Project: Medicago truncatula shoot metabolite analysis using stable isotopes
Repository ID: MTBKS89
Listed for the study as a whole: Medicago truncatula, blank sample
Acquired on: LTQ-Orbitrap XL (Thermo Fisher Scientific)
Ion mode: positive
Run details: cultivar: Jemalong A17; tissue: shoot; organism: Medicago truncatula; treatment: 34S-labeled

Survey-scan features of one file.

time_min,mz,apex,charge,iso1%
24.89,535.145,5.5e5,1,23
24.89,525.364,4.2e5,1,26
24.89,191.143,3.0e5,-,-
24.89,552.171,2.6e5,-,-
24.89,540.198,1.5e5,-,-
24.89,457.195,1.4e5,-,-
24.89,295.102,1.3e5,-,-
24.89,874.367,1.2e5,2,73
24.89,955.454,1.2e5,-,-
24.89,495.154,1.1e5,-,-
24.89,990.491,1.0e5,1,50
24.89,457.221,1.0e5,-,-
24.89,538.228,9.9e4,-,-
24.92,1270.606,6.0e5,1,63
24.92,1275.562,2.1e5,1,69
24.92,139.287,2.0e5,-,-
24.92,611.364,1.6e5,1,31
24.92,607.333,1.3e5,1,27
24.92,139.399,1.2e5,-,-
24.96,735.255,6.3e5,1,27
24.96,929.474,4.0e5,1,48
24.96,705.277,2.0e5,1,37
24.96,569.281,1.8e5,-,-
24.96,1254.082,1.7e5,1,33
25.00,797.432,1.8e5,-,-
25.00,791.370,1.5e5,1,36
25.00,1319.602,1.2e5,2,139
25.00,663.374,1.0e5,-,-
25.04,603.213,5.9e5,1,22
25.04,1402.649,5.5e5,1,63
25.04,1061.517,4.5e5,1,54
25.04,867.298,3.3e5,1,38
25.04,1138.564,2.4e5,1,60
25.04,580.246,2.2e5,2,66
25.04,1386.124,2.1e5,-,-
25.04,542.213,1.8e5,1,21
25.04,1407.604,1.8e5,1,80
25.04,1223.569,1.7e5,1,70
25.04,455.225,1.5e5,-,-
25.04,959.485,1.4e5,-,-
25.04,975.480,1.3e5,-,-
25.04,153.959,1.2e5,-,-
25.04,441.160,1.1e5,-,-
25.04,1143.520,1.0e5,1,86
25.04,433.243,9.9e4,-,-
25.08,709.272,1.2e5,-,-
25.11,727.318,2.2e5,1,37
25.11,533.129,1.0e5,-,-
25.15,1284.586,7.1e5,1,62
25.15,521.259,6.6e5,1,30
25.15,726.297,4.3e5,1,35
25.15,989.459,3.6e5,1,52
25.15,1003.475,3.3e5,1,53
25.15,857.417,2.9e5,1,42
25.15,1289.541,2.6e5,1,66
25.15,708.286,1.9e5,1,37
25.15,503.249,1.9e5,-,-
25.15,180.031,1.4e5,-,-
25.15,323.007,1.2e5,-,-
25.15,168.523,1.2e5,-,-
25.15,318.028,1.1e5,-,-
25.15,105.033,1.0e5,-,-
25.19,975.516,2.6e5,1,55
25.19,543.241,1.8e5,-,-
25.19,681.277,1.3e5,1,39
25.22,474.233,6.1e5,1,26
25.22,439.196,6.0e5,1,21
25.22,248.080,4.8e5,2,20
25.22,191.143,2.3e5,-,-
25.22,1149.533,2.2e5,-,-
25.22,311.160,1.7e5,-,-
25.22,288.084,1.6e5,-,-
25.22,421.186,1.2e5,-,-
25.30,1275.562,2.9e5,1,62
25.30,139.287,2.9e5,-,-
25.30,975.481,2.3e5,1,59
25.30,1254.082,2.1e5,1,38
25.30,139.399,1.7e5,-,-
25.30,1259.530,1.6e5,1,59
25.30,279.107,1.4e5,-,-
25.30,249.088,1.2e5,-,-
25.30,1265.041,1.1e5,-,-
25.30,658.765,1.1e5,-,-
25.33,638.251,5.5e5,2,62
25.33,973.465,3.7e5,1,58
25.33,481.205,3.0e5,1,25
25.33,695.364,2.5e5,1,45
25.33,841.422,2.3e5,1,48
25.33,649.287,1.1e5,1,29
25.33,677.354,1.0e5,1,47
25.37,523.348,1.6e5,1,25
25.37,785.193,1.5e5,1,41
25.37,1183.249,1.2e5,2,136
25.37,799.199,1.1e5,-,-
25.37,397.243,1.0e5,-,-
25.40,1152.544,6.6e5,1,52
25.40,587.236,5.6e5,2,58
25.40,1003.475,3.2e5,1,53
25.40,439.576,2.5e5,2,46
25.40,857.417,2.5e5,1,34
25.40,1157.499,2.1e5,1,61
25.40,821.154,1.9e5,1,40
25.40,502.286,1.5e5,-,-
25.40,1198.255,1.4e5,2,140
25.40,818.145,1.2e5,2,95
25.43,735.256,3.9e5,1,28
25.46,929.475,5.5e5,1,59
25.46,797.432,3.3e5,1,42
25.46,1207.575,2.8e5,1,66
25.46,510.224,1.7e5,1,26
25.46,1133.538,1.0e5,-,-
25.49,959.485,7.0e5,1,52
25.49,1245.552,3.2e5,1,63
25.49,651.775,3.0e5,2,62
25.49,1061.517,2.3e5,1,62
25.49,813.427,1.9e5,1,45
25.49,827.443,1.6e5,1,58
25.49,135.953,1.0e5,-,-
25.53,603.213,7.2e5,1,28
25.53,1138.565,6.7e5,1,65
25.53,580.246,6.7e5,2,67
25.53,335.160,5.9e5,1,17
25.53,357.155,3.9e5,1,18
25.53,503.337,3.1e5,1,26
25.53,550.270,3.0e5,-,-
25.53,1143.520,3.0e5,1,61
25.53,683.401,2.2e5,-,-
25.53,989.496,2.1e5,1,57
25.53,253.143,2.0e5,-,-
25.53,271.154,1.8e5,-,-
25.53,441.161,1.8e5,1,22
25.53,471.171,1.7e5,-,-
25.53,521.347,1.6e5,-,-
25.53,439.196,1.5e5,-,-
25.53,235.133,1.4e5,-,-
25.53,124.616,1.4e5,-,-
25.53,457.155,1.3e5,-,-
25.53,843.438,1.3e5,1,61
25.53,207.060,1.1e5,-,-
25.53,457.331,1.0e5,-,-
25.57,436.218,6.5e5,1,20
25.57,441.173,3.3e5,1,21
25.57,650.270,2.8e5,-,-
25.57,191.143,2.4e5,-,-
25.57,419.191,2.2e5,-,-
25.57,474.234,2.1e5,1,27
25.57,665.282,1.9e5,1,36
25.57,249.061,1.7e5,-,-
25.57,153.127,1.6e5,-,-
25.57,135.117,1.4e5,-,-
25.57,229.073,1.3e5,-,-
25.57,223.133,1.0e5,-,-
25.60,105.091,2.4e5,-,-
25.60,299.092,1.3e5,-,-
25.60,244.594,1.2e5,-,-
25.60,461.145,1.2e5,-,-
25.64,971.449,3.5e5,1,50
25.64,459.223,2.8e5,-,-
25.64,592.744,2.3e5,2,58
25.66,841.423,7.3e5,1,45
25.66,776.331,5.7e5,2,65
25.66,1127.490,3.6e5,1,67
25.66,476.250,2.9e5,1,21
25.66,677.354,2.8e5,1,38
25.66,827.407,2.7e5,1,50
25.66,631.348,1.8e5,1,38
25.66,481.205,1.5e5,1,22
25.66,649.359,1.2e5,-,-
25.66,175.148,1.2e5,-,-
25.69,231.050,5.0e5,1,11
25.69,817.408,4.4e5,1,41
25.69,825.330,2.6e5,1,45
25.69,980.431,2.1e5,2,115
25.69,484.239,1.5e5,-,-
25.69,400.150,1.3e5,-,-
25.69,397.109,1.1e5,-,-
25.69,213.040,1.0e5,-,-
25.69,102.302,1.0e5,-,-
25.71,632.281,6.3e5,2,60
25.71,447.154,4.0e5,1,21
25.71,519.114,3.9e5,1,21
25.71,447.163,3.7e5,1,19
25.71,391.197,3.0e5,1,19
25.71,836.381,2.6e5,2,106
25.71,463.127,2.3e5,1,16
25.71,299.113,1.7e5,-,-
25.71,855.353,1.7e5,-,-
25.71,127.039,1.5e5,-,-
25.71,195.102,1.4e5,-,-
25.71,462.119,1.1e5,-,-
25.71,453.171,1.1e5,-,-
25.74,1149.534,4.0e5,1,51
25.74,517.098,1.8e5,1,28
25.74,975.517,1.2e5,-,-
25.74,825.428,1.2e5,-,-
25.74,1166.561,1.2e5,1,54
25.77,769.341,4.2e5,2,70
25.77,115.050,3.8e5,-,-
25.84,121.281,7.0e5,-,-
25.84,651.374,6.0e5,1,37
25.84,121.393,3.9e5,-,-
25.84,106.610,3.9e5,-,-
25.84,681.385,3.7e5,1,36
25.84,945.469,3.5e5,1,51
25.84,441.160,2.8e5,1,21
25.84,279.108,2.5e5,-,-
25.84,123.173,2.1e5,-,-
25.84,106.721,2.1e5,-,-
25.84,605.369,1.6e5,-,-
25.84,942.478,1.5e5,-,-
25.84,411.150,1.4e5,-,-
25.84,977.497,1.4e5,1,58
25.84,1025.507,1.1e5,1,74
25.88,1110.501,5.7e5,2,124
25.88,573.203,3.2e5,1,20
25.88,611.364,2.8e5,1,35
25.88,1092.029,2.2e5,1,28
25.88,121.504,1.2e5,-,-
25.88,123.284,1.1e5,-,-
25.88,1073.517,1.0e5,1,71
25.95,695.364,6.5e5,1,42
25.95,827.406,1.9e5,-,-
25.95,558.267,1.8e5,2,61
25.95,460.145,1.6e5,-,-
25.95,457.207,1.6e5,-,-
25.95,649.358,1.1e5,-,-
25.99,841.422,5.4e5,1,47
25.99,995.446,3.5e5,1,50
25.99,506.209,2.7e5,2,69
25.99,677.353,2.4e5,1,39
25.99,526.723,1.9e5,-,-
25.99,631.348,1.3e5,-,-
26.03,624.229,2.9e5,1,26
26.03,607.202,2.2e5,1,30
26.03,679.298,2.2e5,1,41
26.03,606.349,1.5e5,-,-
26.03,359.149,1.5e5,-,-
26.03,629.184,1.4e5,-,-
26.03,305.248,1.2e5,-,-
26.03,611.304,1.1e5,-,-
26.07,674.296,3.6e5,2,79
26.07,1105.543,3.4e5,1,53
26.07,975.517,1.7e5,-,-
26.11,185.115,2.9e5,-,-
26.11,107.070,1.8e5,-,-
26.11,829.182,1.7e5,1,40
26.11,526.229,1.4e5,-,-
26.11,509.202,1.2e5,-,-
26.11,704.291,1.1e5,2,96
26.11,1369.628,1.0e5,1,92
26.15,519.733,6.9e5,2,63
26.15,106.610,6.8e5,-,-
26.15,455.316,5.7e5,1,35
26.15,978.459,4.9e5,2,102
26.15,1043.437,4.9e5,1,64
26.15,540.246,4.1e5,2,61
26.15,106.721,3.5e5,-,-
26.15,441.160,3.5e5,1,19
26.15,941.475,2.8e5,-,-
26.15,992.415,2.4e5,1,54
26.15,1237.585,2.0e5,1,73
26.15,605.369,1.9e5,1,36
26.15,108.501,1.9e5,-,-
26.15,647.379,1.9e5,1,38
26.15,663.374,1.4e5,1,46
26.15,329.150,1.4e5,-,-
26.15,619.384,1.3e5,1,48
26.15,959.987,1.1e5,-,-
26.15,439.321,1.0e5,1,28
26.19,440.213,1.3e5,-,-
26.23,1001.459,3.5e5,1,56
26.23,1018.486,1.2e5,-,-
26.27,609.348,4.8e5,1,31
26.27,563.140,4.5e5,1,27
26.27,364.634,1.3e5,2,34
26.27,461.238,1.0e5,-,-
26.30,671.269,2.6e5,1,37
26.30,606.349,2.2e5,1,29
26.30,551.213,2.1e5,-,-
26.30,611.304,1.7e5,1,32
26.30,571.312,1.4e5,-,-
26.30,344.121,1.2e5,2,38
26.30,485.311,1.2e5,-,-
26.30,1207.575,1.1e5,-,-
26.30,498.224,1.1e5,-,-
26.30,323.258,1.0e5,-,-
26.34,631.296,1.6e5,2,66
26.37,1009.462,6.6e5,1,50
26.37,109.720,2.7e5,-,-
26.37,522.291,2.3e5,1,22
26.37,527.246,1.9e5,1,32
26.37,109.832,1.4e5,-,-
26.37,413.181,1.2e5,1,26
26.42,711.280,5.3e5,2,65
26.42,1251.564,2.9e5,1,63
26.42,1383.607,2.4e5,1,74
26.42,1400.633,1.8e5,1,77
26.42,565.228,1.8e5,-,-
26.42,767.385,1.7e5,-,-
26.42,1119.522,1.6e5,1,55
26.42,302.160,1.5e5,-,-
26.42,582.255,1.4e5,-,-
26.42,975.517,1.3e5,-,-
26.46,663.266,6.1e5,1,39
26.46,339.107,1.5e5,-,-
26.49,483.147,4.6e5,1,24
26.49,250.060,1.7e5,-,-
26.49,443.155,1.7e5,-,-
26.49,929.438,1.5e5,-,-
26.49,1337.638,1.3e5,1,60
26.49,829.458,1.2e5,-,-
26.52,1237.585,4.1e5,1,66
26.52,704.291,3.0e5,2,83
26.52,1369.628,1.4e5,1,80
26.52,707.182,1.4e5,1,31
26.52,1386.654,1.2e5,1,67
26.52,806.381,1.1e5,-,-
26.52,735.256,1.1e5,1,30
26.56,638.270,1.8e5,2,73
26.56,1254.611,1.4e5,1,64
26.56,1119.559,1.1e5,1,61
26.60,664.298,1.5e5,1,34
26.60,669.253,1.4e5,1,33
26.63,524.203,6.5e5,1,26
26.63,383.149,1.4e5,-,-
26.63,323.128,1.1e5,-,-
26.66,528.302,2.1e5,-,-
26.66,232.078,1.3e5,-,-
26.69,261.099,5.6e5,2,23
26.69,249.060,5.4e5,1,9
26.69,521.191,3.0e5,1,23
26.69,231.050,2.9e5,-,-
26.69,127.039,1.3e5,-,-
26.69,498.255,1.1e5,-,-
26.69,105.018,1.0e5,-,-
26.73,683.400,2.8e5,1,32
26.73,767.385,2.4e5,1,36
26.73,700.427,1.9e5,-,-
26.73,521.347,1.4e5,-,-
26.73,1062.512,1.3e5,-,-
26.76,572.249,2.7e5,2,56
26.76,1105.579,1.9e5,1,65
26.76,1127.525,1.6e5,1,53
26.76,531.113,1.2e5,-,-
26.84,593.242,5.0e5,1,26
26.84,527.748,1.8e5,2,62
26.84,997.498,1.6e5,1,50
26.84,571.260,1.6e5,-,-
26.84,1133.538,1.5e5,1,66
26.84,108.391,1.4e5,-,-
26.84,305.107,1.2e5,-,-
26.84,351.129,1.1e5,-,-
26.84,369.139,1.0e5,-,-
26.87,769.161,5.4e5,1,40
26.87,587.137,4.4e5,1,29
26.87,724.281,2.8e5,1,42
26.87,525.303,2.7e5,1,27
26.87,323.258,2.6e5,1,21
26.87,1251.564,2.5e5,1,60
26.87,305.247,2.4e5,1,21
26.87,461.199,2.2e5,1,22
26.87,645.259,2.2e5,2,62
26.87,302.055,1.8e5,-,-
26.87,1131.522,1.6e5,1,62
26.87,271.138,1.5e5,2,22
26.87,1268.591,1.4e5,1,59
26.87,520.348,1.4e5,-,-
26.87,751.208,1.3e5,-,-
26.87,1103.527,1.0e5,1,62
26.91,606.348,2.1e5,1,25
26.91,611.304,1.8e5,-,-
26.91,521.129,1.1e5,-,-
26.91,519.332,1.1e5,-,-
26.94,207.159,6.5e5,1,12
26.94,501.321,5.1e5,1,35
26.94,663.374,4.0e5,1,45
26.94,224.186,3.8e5,1,10
26.94,229.141,3.1e5,-,-
26.94,252.217,3.1e5,-,-
26.94,680.400,2.2e5,1,35
26.94,589.322,2.0e5,1,24
26.98,574.270,4.7e5,1,23
26.98,665.282,2.8e5,1,35
26.98,638.269,1.9e5,2,68
26.98,563.139,1.2e5,-,-
26.98,1254.612,1.1e5,1,62
27.02,1119.522,4.9e5,1,63
27.02,483.244,3.7e5,1,21
27.02,1136.548,3.3e5,1,59
27.02,1237.585,2.9e5,-,-
27.02,579.238,1.9e5,2,59
27.02,987.480,1.2e5,1,65
27.06,1243.535,7.2e5,1,65
27.06,650.767,3.0e5,2,64
27.06,811.411,2.3e5,1,52
27.06,1240.527,2.0e5,2,99
27.06,661.358,1.7e5,1,51
27.06,649.395,1.6e5,1,44
27.06,135.729,1.4e5,-,-
27.06,121.057,1.4e5,-,-
